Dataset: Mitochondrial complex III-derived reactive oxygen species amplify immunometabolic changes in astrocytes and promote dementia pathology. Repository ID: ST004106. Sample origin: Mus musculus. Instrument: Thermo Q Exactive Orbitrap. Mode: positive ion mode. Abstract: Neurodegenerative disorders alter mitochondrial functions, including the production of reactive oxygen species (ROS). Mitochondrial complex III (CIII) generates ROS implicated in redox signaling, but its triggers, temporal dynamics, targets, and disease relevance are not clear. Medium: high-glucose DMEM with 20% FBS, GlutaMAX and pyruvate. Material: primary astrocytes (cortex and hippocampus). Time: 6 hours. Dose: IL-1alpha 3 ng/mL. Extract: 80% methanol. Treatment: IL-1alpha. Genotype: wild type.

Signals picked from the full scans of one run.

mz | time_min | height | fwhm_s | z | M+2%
307.025 | 8.82 | 3.7e4 | 18 | - | -
147.044 | 8.84 | 2.4e5 | 6 | - | -
134.081 | 8.84 | 1.8e5 | 12 | - | -
116.143 | 8.84 | 7.1e4 | 82 | - | -
305.089 | 8.84 | 6.6e4 | 26 | - | -
608.115 | 8.84 | 5.7e4 | 21 | - | -
218.027 | 8.84 | 4.6e4 | 10 | - | -
428.065 | 8.84 | 4.5e4 | 22 | - | -
367.033 | 8.84 | 4.5e4 | 18 | - | -
257.124 | 8.84 | 4.3e4 | 9 | - | -
285.129 | 8.84 | 3.9e4 | 9 | - | -
244.103 | 8.84 | 3.8e4 | 6 | - | -
266.120 | 8.86 | 1.4e5 | 18 | - | -
390.036 | 8.86 | 1.1e5 | 26 | - | -
114.558 | 8.86 | 9.7e4 | 13 | - | -
386.077 | 8.86 | 9.4e4 | 26 | - | -
549.062 | 8.86 | 4.8e4 | 22 | - | -
428.054 | 8.86 | 4.5e4 | 12 | - | -
277.051 | 8.86 | 4.5e4 | 24 | - | -
325.072 | 8.86 | 4.0e4 | 10 | - | -
299.116 | 8.86 | 3.6e4 | 10 | - | -
164.067 | 8.88 | 2.3e5 | 169 | - | -
286.053 | 8.88 | 1.6e5 | 24 | - | -
182.071 | 8.88 | 1.2e5 | 18 | - | -
509.110 | 8.88 | 5.7e4 | 4 | - | -
94.045 | 8.90 | 2.1e5 | 167 | - | -
126.021 | 8.90 | 1.8e5 | 139 | - | -
466.116 | 8.90 | 1.7e5 | 19 | - | -
388.057 | 8.90 | 1.3e5 | 27 | - | -
444.134 | 8.90 | 1.0e5 | 16 | - | -
137.059 | 8.90 | 4.5e4 | 15 | - | -
390.054 | 8.90 | 4.5e4 | 11 | - | -
668.135 | 8.90 | 4.2e4 | 7 | - | -
207.206 | 8.92 | 4.0e5 | 6 | - | -
565.187 | 8.92 | 3.9e5 | 12 | 1 | -
304.087 | 8.92 | 3.8e5 | 22 | - | -
221.185 | 8.92 | 3.3e5 | 6 | - | -
148.114 | 8.92 | 3.0e5 | 22 | - | -
270.202 | 8.92 | 2.6e5 | 6 | - | -
264.071 | 8.92 | 2.3e5 | 17 | 1 | -
395.098 | 8.92 | 1.6e5 | 11 | - | -
226.044 | 8.92 | 1.5e5 | 17 | - | -
526.124 | 8.92 | 1.5e5 | 15 | - | -
647.177 | 8.92 | 1.3e5 | 12 | 1 | -
222.054 | 8.92 | 1.2e5 | 70 | - | -
548.107 | 8.92 | 1.0e5 | 19 | 1 | 20
564.176 | 8.92 | 1.0e5 | 13 | - | -
484.114 | 8.92 | 8.1e4 | 15 | - | -
465.093 | 8.92 | 7.7e4 | 18 | - | -
486.093 | 8.92 | 7.1e4 | 15 | - | -
265.065 | 8.92 | 6.6e4 | 19 | - | -
405.072 | 8.92 | 6.5e4 | 10 | - | -
344.093 | 8.92 | 4.4e4 | 17 | - | -
728.156 | 8.92 | 4.3e4 | 15 | - | -
147.044 | 8.94 | 3.4e5 | 8 | 1 | -
327.079 | 8.94 | 2.3e5 | 23 | 1 | -
182.074 | 8.94 | 1.7e5 | 13 | - | -
309.059 | 8.94 | 1.7e5 | 27 | 1 | -
125.025 | 8.94 | 1.6e5 | 135 | - | -
118.065 | 8.94 | 1.5e5 | 16 | - | -
445.145 | 8.94 | 1.3e5 | 13 | 1 | -
82.997 | 8.94 | 7.9e4 | 132 | - | -
485.634 | 8.94 | 7.7e4 | 6 | 2 | -
530.101 | 8.94 | 7.4e4 | 15 | - | -
768.228 | 8.94 | 6.7e4 | 11 | - | -
266.035 | 8.94 | 6.2e4 | 26 | - | -
286.103 | 8.94 | 5.5e4 | 10 | - | -
306.084 | 8.94 | 5.2e4 | 18 | - | -
141.051 | 8.94 | 4.9e4 | 37 | - | -
119.049 | 8.96 | 3.6e5 | 16 | - | -
223.107 | 8.96 | 1.6e5 | 19 | - | -
587.169 | 8.96 | 1.2e5 | 13 | 1 | -
528.103 | 8.96 | 1.2e5 | 17 | - | -
649.154 | 8.96 | 1.0e5 | 15 | 1 | -
396.097 | 8.96 | 8.6e4 | 13 | 2 | -
324.092 | 8.96 | 6.9e4 | 17 | - | -
530.083 | 8.96 | 6.8e4 | 17 | - | -
426.150 | 8.96 | 6.6e4 | 12 | - | -
729.163 | 8.96 | 5.7e4 | 13 | - | -
158.096 | 8.96 | 5.5e4 | 50 | - | -
95.044 | 8.96 | 4.4e4 | 25 | - | -
143.018 | 8.96 | 4.3e4 | 18 | - | -
261.144 | 8.98 | 3.5e5 | 15 | 1 | -
144.102 | 8.98 | 1.4e5 | 23 | - | -
406.095 | 8.98 | 1.2e5 | 17 | - | -
260.073 | 8.98 | 7.9e4 | 13 | - | -
529.103 | 8.98 | 7.3e4 | 7 | - | -
395.599 | 8.98 | 7.0e4 | 12 | - | -
482.090 | 8.98 | 6.7e4 | 12 | - | -
394.592 | 8.98 | 6.7e4 | 15 | - | -
164.070 | 8.98 | 6.5e4 | 16 | - | -
326.056 | 8.98 | 6.2e4 | 26 | - | -
89.060 | 8.98 | 6.1e4 | 26 | - | -
383.102 | 8.98 | 5.9e4 | 18 | - | -
567.185 | 8.98 | 5.7e4 | 7 | - | -
391.101 | 8.98 | 5.0e4 | 10 | - | -
166.048 | 9.00 | 1.1e5 | 73 | - | -
183.078 | 9.00 | 1.1e5 | 16 | - | -
123.040 | 9.00 | 1.0e5 | 107 | - | -
147.117 | 9.00 | 8.5e4 | 22 | - | -
